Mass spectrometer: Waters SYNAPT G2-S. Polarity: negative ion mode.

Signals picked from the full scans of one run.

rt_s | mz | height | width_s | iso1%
425 | 556.329 | 1.4e4 | 9 | -
426 | 496.272 | 6.3e4 | 7 | 25
426 | 271.061 | 2.9e4 | 4 | -
426 | 559.293 | 8.0e3 | 8 | 52
427 | 487.236 | 2.7e6 | 5 | 24
427 | 561.309 | 2.8e5 | 6 | 25
427 | 997.458 | 8.7e4 | 5 | 47
427 | 509.217 | 7.5e4 | 6 | 22
427 | 165.979 | 3.0e4 | 5 | 9
427 | 529.283 | 2.8e4 | 5 | 32
427 | 975.477 | 2.2e4 | 4 | 48
427 | 1071.532 | 8.1e3 | 4 | 55
428 | 647.341 | 5.8e4 | 5 | 34
428 | 528.298 | 4.0e4 | 5 | -
428 | 471.310 | 8.1e3 | 5 | -
430 | 487.303 | 3.4e4 | 6 | -
431 | 515.267 | 1.5e5 | 5 | 24
431 | 569.331 | 4.3e4 | 5 | 28
431 | 407.279 | 2.0e4 | 5 | 24
431 | 485.256 | 1.1e4 | 5 | 33
432 | 464.300 | 1.9e5 | 4 | 23
432 | 619.346 | 9.2e3 | 4 | 38
433 | 269.045 | 4.9e4 | 4 | 13
433 | 629.295 | 8.8e3 | 6 | 34
433 | 517.315 | 7.6e3 | 4 | 29
434 | 540.298 | 1.5e4 | 4 | 28
434 | 519.330 | 1.1e4 | 4 | 32
436 | 645.326 | 1.4e4 | 3 | 42
436 | 527.267 | 8.0e3 | 5 | 40
437 | 661.357 | 2.0e4 | 4 | 39
437 | 462.285 | 1.3e4 | 4 | 35
438 | 517.282 | 1.7e5 | 5 | 23
438 | 585.269 | 7.6e3 | 6 | 32
439 | 498.288 | 7.4e5 | 5 | 25
439 | 566.275 | 2.7e4 | 5 | 30
439 | 545.310 | 9.5e3 | 8 | -
441 | 481.206 | 5.6e4 | 5 | 24
441 | 503.188 | 1.4e4 | 5 | 23
441 | 545.277 | 1.4e4 | 5 | 31
441 | 717.343 | 9.1e3 | 7 | 44
